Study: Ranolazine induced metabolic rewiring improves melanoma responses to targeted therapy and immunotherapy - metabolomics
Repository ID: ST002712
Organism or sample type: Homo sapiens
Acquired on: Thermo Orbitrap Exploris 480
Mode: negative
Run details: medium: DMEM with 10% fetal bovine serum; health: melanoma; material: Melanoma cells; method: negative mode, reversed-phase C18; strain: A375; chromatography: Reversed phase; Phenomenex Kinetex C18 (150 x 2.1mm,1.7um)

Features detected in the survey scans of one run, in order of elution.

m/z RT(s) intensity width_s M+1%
845.536 142 3.9e5 2 44
411.234 142 1.3e5 12 -
629.003 142 1.3e5 1 -
129.092 142 9.8e4 6 -
568.982 142 9.7e4 1 -
125.900 142 7.9e4 2 -
677.449 142 7.4e4 6 -
807.519 142 5.7e4 2 -
283.228 142 2.1e5 3 -
285.244 142 1.5e5 3 -
418.289 142 1.1e5 5 -
612.403 142 5.9e4 3 -
98.171 143 5.1e5 1 -
95.392 143 7.6e4 2 -
168.989 143 5.6e4 2 -
901.545 143 5.3e4 3 -
408.278 143 5.0e4 3 -
95.280 143 1.7e5 2 -
580.363 143 8.8e4 7 -
413.291 143 8.2e4 2 -
98.283 143 3.4e5 2 -
795.518 143 3.0e5 3 62
248.080 143 1.3e5 11 -
965.537 143 1.1e5 3 -
98.394 143 9.4e4 2 -
427.306 143 8.2e4 4 -
369.259 143 5.1e4 4 -
137.987 143 6.7e4 3 -
309.174 143 6.3e4 2 -
417.172 143 5.7e4 3 -
186.114 143 5.7e4 5 -
536.406 143 5.1e4 4 -
106.041 144 2.9e5 2 -
327.254 144 2.1e5 2 -
665.440 144 3.1e5 2 41
528.273 144 2.0e5 3 -
645.450 144 1.2e5 6 49
887.547 144 8.1e4 1 -
355.285 144 6.2e4 4 -
575.417 144 5.9e4 2 -
259.119 144 5.8e4 3 -
712.491 144 5.5e4 2 -
822.537 144 3.8e5 3 31
691.456 144 2.0e5 3 -
599.508 144 1.3e5 2 -
123.902 144 1.2e5 22 -
311.259 144 1.2e5 2 -
185.118 144 9.3e4 18 -
372.161 144 9.1e4 2 -
526.203 144 8.4e4 5 -
341.167 144 5.9e4 1 -
325.257 144 5.5e4 2 -
747.499 144 4.9e4 3 -
270.216 144 1.4e5 2 -
201.113 144 5.2e4 2 -
99.009 145 7.1e4 21 -
821.534 145 7.0e5 2 -
297.280 145 1.1e5 4 -
692.459 145 1.0e5 4 -
367.285 145 8.7e4 2 -
600.511 145 8.0e4 2 -
419.328 145 5.3e4 11 -
250.145 145 6.6e5 2 24
807.502 145 2.1e5 4 -
295.228 145 1.6e5 5 -
895.535 145 7.9e4 3 -
390.329 145 7.4e4 2 -
281.249 145 6.9e4 3 -
736.530 145 5.8e4 3 -
669.298 145 5.7e4 2 -
231.087 145 5.5e4 3 -
786.673 145 5.4e4 4 -
389.345 145 4.9e4 2 -
315.254 145 2.6e5 2 -
407.257 146 7.0e5 3 23
417.286 146 4.1e5 3 -
434.276 146 2.9e5 3 37
299.223 146 1.7e5 2 -
745.503 146 1.0e5 4 -
495.318 146 5.9e4 2 -
403.252 146 7.0e4 2 -
330.292 146 5.8e4 6 -
426.188 146 1.8e5 3 -
359.244 146 1.6e5 1 -
137.941 146 1.2e5 10 -
98.025 146 1.0e5 5 -
751.547 146 6.1e4 6 -
344.170 146 5.9e4 2 -
116.035 146 5.1e4 4 -
366.222 147 6.5e5 8 -
505.375 147 5.4e5 2 29
249.186 147 1.9e5 2 -
281.173 147 1.9e5 2 -
673.563 147 1.8e5 1 40
99.020 147 6.4e4 2 -
165.041 147 5.8e4 2 -
299.259 147 5.7e5 2 18
171.067 147 1.4e5 4 -
388.155 147 1.3e5 3 -
607.443 147 9.2e4 1 -
425.327 147 7.9e4 3 -
847.550 147 7.6e4 3 -
301.166 147 7.9e4 2 -
387.327 147 7.7e4 4 -
361.187 147 7.2e4 1 -
273.134 147 5.3e4 3 -
85.029 147 5.3e4 4 -
112.986 147 6.3e5 2 -
331.213 147 4.1e5 1 22
128.010 147 4.1e5 14 -
345.228 147 2.0e5 2 -
439.247 147 1.4e5 3 -
101.061 147 8.1e4 4 -
173.082 147 7.7e4 3 -
149.995 147 5.9e4 9 -
672.497 147 5.5e4 2 -
126.905 147 5.3e4 3 -
203.056 147 5.2e4 2 -
297.244 148 7.4e5 2 22
317.197 148 6.6e5 1 18
771.518 148 4.1e5 3 63
463.292 148 1.3e5 3 -
717.471 148 1.2e5 6 62
808.508 148 1.0e5 4 -
627.539 148 9.1e4 4 -
403.270 148 8.2e4 3 -
557.333 148 7.1e4 3 -
702.509 148 5.9e4 3 -
87.045 148 5.9e4 1 -
449.276 148 5.4e4 3 -
303.181 148 4.7e5 2 16
893.555 148 6.0e4 3 -
415.270 148 5.5e4 2 -
255.088 148 5.4e4 3 -
271.119 148 5.2e4 4 -
554.289 148 1.4e5 5 -
243.124 148 7.2e4 12 -
277.184 148 6.9e4 6 -
674.485 148 6.1e4 6 -
289.166 148 4.7e5 2 16
861.541 148 3.5e5 4 -
129.092 148 8.7e4 2 -
474.346 149 1.3e5 1 -
132.868 149 1.3e5 13 -
501.365 149 1.1e5 1 -
259.013 149 6.2e4 2 -
381.195 149 5.1e4 2 -
71.014 149 2.0e5 24 -
68.996 149 1.4e5 15 -
156.991 149 5.4e4 4 -
419.320 149 5.1e4 4 -
257.103 149 7.2e4 14 -
461.291 149 6.2e4 1 -
143.035 149 5.8e4 13 -
269.212 150 4.6e5 2 -
275.150 150 3.7e5 1 -
599.508 150 9.8e4 1 -
96.838 150 8.4e4 2 -
481.302 150 7.3e4 1 -
118.970 150 7.1e4 10 -
407.283 150 5.7e4 3 -
369.301 150 3.4e5 1 -
341.270 150 1.9e5 2 -
555.481 150 9.6e4 2 -
367.270 150 8.5e4 14 -
281.249 150 5.5e4 4 -
225.186 150 3.1e5 2 -
219.175 150 2.0e5 2 -
429.286 150 2.5e5 1 -
798.537 150 1.0e5 2 -
470.286 150 7.1e4 9 -
390.329 150 5.9e4 3 -
815.564 150 5.6e4 2 -
344.271 150 5.5e4 4 -
361.260 151 5.3e5 1 -
261.134 151 3.3e5 2 -
366.218 151 1.9e5 3 -
196.028 151 1.4e5 23 -
132.900 151 7.7e4 6 -
786.673 151 7.3e4 12 -
459.351 151 5.7e4 13 -
158.082 151 5.1e4 5 -
271.228 151 4.9e5 2 15
426.187 151 1.3e5 5 -
897.550 151 5.1e5 5 53
429.214 151 2.9e5 1 -
821.534 151 2.7e5 2 53
743.487 151 2.2e5 5 -
797.534 151 2.1e5 3 -
97.328 151 2.0e5 11 -
544.485 151 1.9e5 2 -
408.269 151 1.4e5 3 -
847.550 151 1.1e5 1 -
383.280 151 8.7e4 4 -
867.187 151 8.4e4 6 -
563.249 151 8.3e4 8 -
862.550 151 8.3e4 6 -
586.532 151 8.2e4 8 -
874.543 151 8.0e4 4 -
536.406 151 7.9e4 6 -
